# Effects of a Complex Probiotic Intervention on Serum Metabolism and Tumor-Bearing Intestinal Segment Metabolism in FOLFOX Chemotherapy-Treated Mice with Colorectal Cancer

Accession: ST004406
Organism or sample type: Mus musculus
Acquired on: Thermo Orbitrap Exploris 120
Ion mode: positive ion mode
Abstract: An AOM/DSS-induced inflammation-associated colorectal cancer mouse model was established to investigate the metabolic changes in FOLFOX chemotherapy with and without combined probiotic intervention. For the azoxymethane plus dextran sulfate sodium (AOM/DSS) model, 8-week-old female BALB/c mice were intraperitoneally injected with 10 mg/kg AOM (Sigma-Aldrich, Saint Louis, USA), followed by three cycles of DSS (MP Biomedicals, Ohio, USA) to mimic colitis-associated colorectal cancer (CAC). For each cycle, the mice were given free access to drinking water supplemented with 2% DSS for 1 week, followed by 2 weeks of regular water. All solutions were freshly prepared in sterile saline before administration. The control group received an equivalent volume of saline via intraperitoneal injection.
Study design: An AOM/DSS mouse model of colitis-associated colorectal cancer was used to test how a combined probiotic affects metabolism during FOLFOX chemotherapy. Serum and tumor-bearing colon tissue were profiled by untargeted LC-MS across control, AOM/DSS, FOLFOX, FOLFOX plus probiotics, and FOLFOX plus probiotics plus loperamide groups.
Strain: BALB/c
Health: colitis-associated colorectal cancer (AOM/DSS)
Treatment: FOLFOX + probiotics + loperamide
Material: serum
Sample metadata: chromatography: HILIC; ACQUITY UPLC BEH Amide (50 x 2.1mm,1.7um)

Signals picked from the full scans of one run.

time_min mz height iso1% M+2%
3.17 127.098 7.1e5 6 14
3.17 143.082 6.3e5 - -
3.17 101.071 3.7e5 - -
3.17 97.076 3.0e5 - -
3.17 262.165 2.2e5 - -
3.17 131.118 2.0e5 - -
3.17 231.170 1.8e5 - -
3.17 142.086 1.8e5 - -
3.17 173.071 1.6e5 - -
3.17 190.098 1.4e5 - -
3.17 126.055 1.3e5 - -
3.17 119.118 1.3e5 - -
3.17 188.128 1.2e5 - -
3.17 232.129 1.2e5 - -
3.17 189.160 1.1e5 - -
3.17 161.092 1.1e5 - -
3.17 281.090 1.1e5 - -
3.17 203.150 1.0e5 - -
3.17 185.092 1.0e5 - -
3.17 145.108 9.7e4 - -
3.17 89.035 9.6e4 - -
3.17 169.076 9.5e4 - -
3.17 100.076 8.5e4 - -
3.17 227.139 8.4e4 - -
3.17 233.915 8.2e4 - -
3.17 135.121 7.1e4 - -
3.18 133.061 3.0e6 - -
3.18 115.050 2.9e6 - -
3.18 204.134 2.3e6 8 -
3.18 130.097 1.7e6 6 -
3.18 90.055 1.1e6 - -
3.18 74.096 8.5e5 5 -
3.18 83.060 6.8e5 4 -
3.18 144.982 4.5e5 - -
3.18 112.087 4.0e5 - -
3.18 274.274 3.2e5 18 -
3.18 201.087 2.8e5 - -
3.18 86.060 2.8e5 - -
3.18 175.119 2.7e5 - -
3.18 246.134 2.6e5 10 -
3.18 155.043 2.4e5 - -
3.18 144.066 2.3e5 - -
3.18 147.076 2.2e5 - -
3.18 146.980 2.1e5 - -
3.18 114.055 2.1e5 - -
3.18 99.092 2.0e5 - -
3.18 75.055 2.0e5 - -
3.18 238.119 1.8e5 - -
3.18 188.176 1.6e5 - -
3.18 185.032 1.5e5 - -
3.18 153.088 1.3e5 - -
3.18 147.113 1.1e5 - -
3.18 108.056 1.1e5 - -
3.18 152.071 1.1e5 - -
3.18 225.207 1.0e5 - -
3.18 140.118 1.0e5 - -
3.18 446.135 1.0e5 - -
3.18 87.055 1.0e5 - -
3.18 179.118 9.5e4 - -
3.18 139.061 9.4e4 - -
3.18 116.081 9.1e4 - -
3.18 106.086 8.8e4 - -
3.18 235.913 8.7e4 - -
3.18 165.066 8.0e4 - -
3.18 199.180 7.7e4 - -
3.18 99.055 7.4e4 - -
3.18 125.071 7.1e4 - -
3.18 279.093 6.9e4 - -
3.18 122.081 6.9e4 - -
3.18 125.107 6.8e4 - -
3.18 171.076 6.7e4 - -
3.18 188.082 6.7e4 - -
3.19 256.081 1.6e6 - -
3.19 124.039 4.8e5 - -
3.19 127.050 3.2e5 - -
3.19 218.139 3.1e5 - -
3.19 176.128 1.8e5 - -
3.19 308.197 1.4e5 - -
3.19 157.097 1.4e5 - -
3.19 200.176 1.1e5 - -
3.21 85.132 1.5e6 - -
3.21 193.154 8.1e4 - -
3.21 289.176 6.9e4 - -
3.21 344.228 6.6e4 - -
3.22 271.140 4.3e5 - -
3.22 190.107 2.7e5 - -
3.22 116.030 9.5e4 - -
3.22 685.204 9.1e4 - -
3.22 526.431 8.7e4 40 -
3.22 786.601 6.7e4 50 -
3.23 114.031 1.2e6 - -
3.23 152.141 1.1e6 - -
3.23 77.073 5.5e5 - -
3.23 901.229 1.7e5 - -
3.23 213.066 1.1e5 - -
3.23 610.184 1.1e5 63 52
3.23 570.457 9.3e4 38 -
3.23 482.405 7.1e4 - -
3.23 658.509 6.7e4 - -
3.24 84.126 2.8e6 - -
3.24 161.198 2.7e5 - -
3.24 158.188 2.5e5 - -
3.24 83.120 1.4e5 - -
3.24 123.088 9.3e4 - -
3.24 614.483 7.4e4 41 -
3.24 181.022 6.9e4 - -
3.26 169.257 2.9e6 - -
3.26 168.251 6.9e5 - -
3.26 166.086 6.6e5 - -
3.26 146.081 1.6e5 - -
3.26 179.024 1.4e5 - -
3.26 280.162 7.6e4 - -
3.27 126.102 2.0e6 - -
3.27 143.081 1.4e6 - -
3.27 109.076 1.7e5 - -
3.28 104.107 2.0e6 - -
3.28 107.114 1.2e6 - -
3.29 668.894 3.2e6 - -
3.29 520.919 2.7e6 - -
3.29 284.972 7.8e5 - -
3.29 344.984 6.1e5 - -
3.30 1124.968 3.5e6 - -
3.30 1165.972 2.5e6 27 -
3.30 1125.473 1.7e6 - -
3.30 961.967 1.6e6 - -
3.30 1166.473 1.5e6 - -
3.30 254.983 1.2e6 - -
3.30 1002.968 1.1e6 - -
3.30 73.553 7.5e5 - -
3.30 135.003 7.4e5 - -
3.30 517.984 7.0e5 - -
3.30 623.952 6.9e5 - -
3.31 1153.992 3.2e6 48 -
3.31 990.988 1.9e6 - -
3.31 597.511 1.3e6 - -
3.31 500.991 1.1e6 - -
3.31 786.480 8.7e5 - -
3.31 868.481 8.7e5 - -
3.31 747.001 8.5e5 - -
3.31 228.022 8.2e5 - -
3.31 76.833 6.5e5 - -
3.31 146.019 5.9e5 - -
3.31 301.141 5.8e5 - -
3.31 620.905 5.7e5 - -
3.31 448.978 5.0e5 - -
3.33 1130.533 3.5e6 - -
3.33 1171.536 3.3e6 111 -
3.33 111.892 2.4e6 - -
3.33 96.332 2.2e6 - -
3.33 1154.494 2.2e6 72 -
3.33 75.558 1.9e6 - -
3.33 72.222 1.8e6 - -
3.33 84.669 1.7e6 - -
3.33 584.983 1.6e6 - -
3.33 81.333 1.5e6 - -
3.33 582.994 1.5e6 - -
3.33 105.443 1.3e6 - -
3.33 666.985 1.3e6 - -
3.33 80.002 1.2e6 - -
3.33 121.004 1.2e6 - -
3.33 93.781 1.2e6 - -
3.33 89.114 1.1e6 - -
3.33 1077.668 1.1e6 - -
3.33 90.445 1.1e6 - -
3.33 1132.334 1.0e6 - -
3.33 664.998 9.6e5 - -
3.33 418.988 9.3e5 - -
3.33 95.000 9.1e5 - -
3.33 98.225 8.4e5 - -
3.33 99.556 7.7e5 - -
3.33 871.993 6.8e5 - -
3.33 112.004 6.7e5 - -
3.33 1124.685 6.4e5 - -
3.33 81.389 5.7e5 - -
3.34 1142.513 3.4e6 18 -
3.34 87.220 3.0e6 - -
3.34 1113.491 2.5e6 110 -
3.34 76.777 1.7e6 - -
3.34 85.889 1.3e6 - -
3.34 625.984 1.0e6 - -
3.34 748.990 9.0e5 - -
3.34 299.009 8.6e5 - -
3.34 829.004 8.2e5 - -
3.34 271.973 5.6e5 - -
3.35 1072.490 3.4e6 - -
3.35 1002.466 2.7e6 - -
3.35 486.488 1.4e6 - -
3.35 554.999 1.0e6 - -
3.35 82.664 7.8e5 - -
3.36 1013.946 3.6e6 - -
3.36 1136.951 3.6e6 36 -
3.36 797.459 3.5e6 - -
3.36 920.464 3.4e6 - -
3.36 838.461 3.3e6 - -
3.36 1083.969 3.3e6 31 -
3.36 961.466 2.8e6 - -
3.36 516.986 2.6e6 - -
3.36 1095.949 2.5e6 - -
3.36 1043.469 2.2e6 - -
3.36 973.447 2.2e6 74 -
3.36 1084.471 2.1e6 - -
3.36 1014.449 1.8e6 - -
3.36 104.997 1.7e6 - -
3.36 104.998 1.6e6 - -
3.36 1137.454 1.3e6 102 -
3.36 1055.450 1.2e6 - -
3.36 474.000 8.2e5 - -
3.37 498.468 3.2e6 37 -
3.37 742.967 3.1e6 - -
3.37 786.953 3.1e6 28 -
3.37 984.926 3.1e6 - -
3.37 592.452 3.0e6 - -
3.37 1025.927 3.0e6 - -
3.37 633.454 2.8e6 - -
3.37 809.440 2.8e6 - -
3.37 768.439 2.8e6 - -
3.37 943.924 2.8e6 - -
3.37 551.451 2.7e6 - -
3.37 1078.909 2.5e6 - -
3.37 891.444 2.4e6 110 -
3.37 727.437 2.4e6 125 -
3.37 850.442 2.4e6 - -
3.37 932.445 2.1e6 - -
3.37 1107.930 2.1e6 - -
3.37 686.436 2.0e6 54 -
3.37 645.434 1.9e6 - -
3.37 1160.912 1.9e6 - -
3.37 862.422 1.6e6 - -
3.37 821.420 1.6e6 - -
3.37 944.426 1.5e6 - -
3.37 903.424 1.3e6 - -
3.37 824.971 1.3e6 - -
3.37 71.660 1.1e6 - -
3.37 89.883 9.1e5 - -
3.37 80.771 9.0e5 - -
3.37 469.448 8.0e5 - -
3.37 1056.930 7.4e5 - -
3.38 468.946 3.5e6 - -
3.38 791.898 3.4e6 - -
3.38 533.909 3.0e6 - -
3.38 704.951 3.0e6 28 -
3.38 728.913 2.9e6 17 -
3.38 810.914 2.8e6 - -
3.38 627.892 2.8e6 - -
3.38 996.907 2.7e6 - -
3.38 144.985 2.6e6 - -
3.38 540.948 2.4e6 - -
3.38 510.449 2.3e6 - -
3.38 684.925 2.3e6 - -
3.38 709.895 2.2e6 - -
3.38 873.901 2.1e6 35 -
3.38 739.418 2.0e6 - -
3.38 955.904 1.9e6 - -
3.38 885.882 1.7e6 - -
3.38 780.419 1.7e6 - -
3.38 458.945 1.6e6 - -
3.38 974.922 1.6e6 - -
3.38 803.879 1.5e6 - -
3.38 762.877 1.4e6 - -
3.38 698.416 1.4e6 - -
3.38 952.940 1.4e6 - -
3.38 892.919 1.3e6 - -
3.38 938.864 1.3e6 - -
3.38 563.431 1.3e6 - -
3.38 657.415 1.2e6 - -
3.38 604.433 1.2e6 - -
3.38 870.938 1.2e6 - -
3.38 522.429 9.8e5 - -
3.38 894.900 9.7e5 - -
3.38 439.923 9.2e5 - -
3.38 788.932 8.3e5 - -
3.38 706.931 7.8e5 - -
3.38 897.864 7.0e5 - -
3.38 493.409 6.5e5 - -
3.38 872.921 4.2e5 - -
3.39 462.031 3.5e6 - -
3.39 574.910 3.4e6 - -
3.39 492.907 2.7e6 - -
3.39 544.034 2.6e6 - -
3.39 646.911 2.0e6 - -
3.39 403.988 1.9e6 - -
3.39 639.873 1.9e6 - -
3.39 380.028 1.9e6 - -
3.39 216.022 1.9e6 - -
3.39 545.889 1.9e6 - -
3.39 680.874 1.8e6 - -
3.39 774.858 1.6e6 - -
3.39 766.928 1.3e6 - -
3.39 721.876 1.3e6 - -
3.39 856.861 1.2e6 - -
3.39 616.413 1.1e6 - -
3.39 651.853 1.1e6 - -
3.39 564.909 1.0e6 - -
3.39 624.929 9.5e5 - -
3.39 481.428 9.4e5 - -
3.39 834.878 8.9e5 - -
3.39 733.855 8.5e5 - -
3.39 976.902 8.3e5 - -
3.39 459.922 7.7e5 - -
3.39 607.988 7.2e5 - -
3.39 542.927 6.8e5 - -
3.39 745.838 6.6e5 - -
3.39 880.824 6.6e5 - -
3.39 708.882 6.4e5 - -
3.39 518.965 5.9e5 - -
3.39 589.424 5.3e5 - -
3.39 460.924 4.9e5 - -
3.40 321.986 3.2e6 - -
3.40 610.852 1.7e6 - -
3.40 210.956 1.6e6 - -
3.40 692.855 1.5e6 - -
3.40 256.014 1.3e6 - -
3.40 557.870 1.2e6 - -
3.40 463.886 1.2e6 - -
3.40 361.978 1.2e6 - -
3.40 451.907 1.1e6 - -
3.40 663.834 1.1e6 - -
3.40 730.893 1.0e6 - -
3.40 516.868 9.9e5 - -
3.40 812.895 8.8e5 - -
3.40 376.942 8.7e5 - -
3.40 475.867 7.9e5 - -
3.40 648.891 7.7e5 - -
3.40 652.846 7.4e5 - -
3.40 670.872 6.2e5 - -
3.40 467.943 5.3e5 - -
3.40 816.854 4.8e5 - -
3.41 258.043 3.1e6 - -
3.41 340.046 3.0e6 - -
3.41 364.008 1.9e6 - -
3.41 321.997 1.3e6 - -
3.41 216.033 1.3e6 - -
3.41 626.883 1.1e6 - -
3.41 446.011 1.0e6 - -
3.41 387.969 9.6e5 - -
3.41 282.005 7.3e5 - -
3.41 345.947 6.8e5 - -
3.41 588.870 5.8e5 - -
3.41 482.906 4.6e5 - -
3.41 884.788 4.3e5 - -
3.41 665.817 3.6e5 - -
3.41 930.723 2.7e5 - -
3.41 626.910 2.6e5 - -
3.42 90.055 1.7e6 - -
3.42 544.881 1.3e6 - -
3.42 400.903 9.5e5 - -
3.42 541.819 7.8e5 - -
3.42 954.686 6.5e5 - -
3.42 605.792 4.9e5 - -
3.42 932.703 4.9e5 - -
3.42 718.798 4.7e5 - -
3.42 566.888 4.4e5 - -
3.42 484.885 4.2e5 - -
3.42 385.940 4.0e5 - -
3.42 672.852 3.5e5 - -
3.42 802.781 3.5e5 - -
3.42 625.800 2.8e5 - -
3.42 758.814 2.7e5 - -
3.42 824.761 2.4e5 - -
3.44 446.846 3.4e6 - -
3.44 462.878 1.7e6 - -
3.44 528.849 1.5e6 - -
3.44 265.111 1.3e6 - -
3.44 530.829 1.0e6 - -
3.44 614.811 9.4e5 10 -
3.44 318.900 8.9e5 - -
3.44 568.842 7.0e5 - -
3.44 634.814 5.9e5 - -
3.44 506.868 5.0e5 - -
3.44 590.849 4.9e5 - -
3.44 144.927 3.7e5 - -
3.44 126.103 3.6e5 - -
3.44 826.740 3.2e5 - -
3.44 740.779 3.0e5 - -
3.44 650.842 3.0e5 - -
3.44 656.802 3.0e5 - -
3.44 696.815 2.9e5 - -
3.44 707.810 2.2e5 - -
3.44 568.868 2.1e5 - -
3.44 771.783 2.1e5 - -
3.44 813.775 2.0e5 - -
3.44 247.004 1.9e5 - -
3.44 886.765 1.9e5 - -
3.44 603.819 1.9e5 - -
3.44 866.760 1.5e5 - -
3.45 424.864 1.5e6 - -
3.45 486.839 1.2e6 - -
3.45 552.810 1.2e6 - -
3.45 592.829 9.7e5 10 -
3.45 676.810 9.6e5 10 -
3.45 508.847 9.3e5 - -
3.45 654.829 9.2e5 14 -
3.45 698.795 9.1e5 - -
3.45 402.882 9.0e5 - -
3.45 120.102 7.8e5 - -
3.45 486.864 7.5e5 - -
3.45 782.775 6.2e5 - -
3.45 738.811 5.8e5 - -
3.45 658.775 5.4e5 - -
3.45 760.793 5.2e5 - -
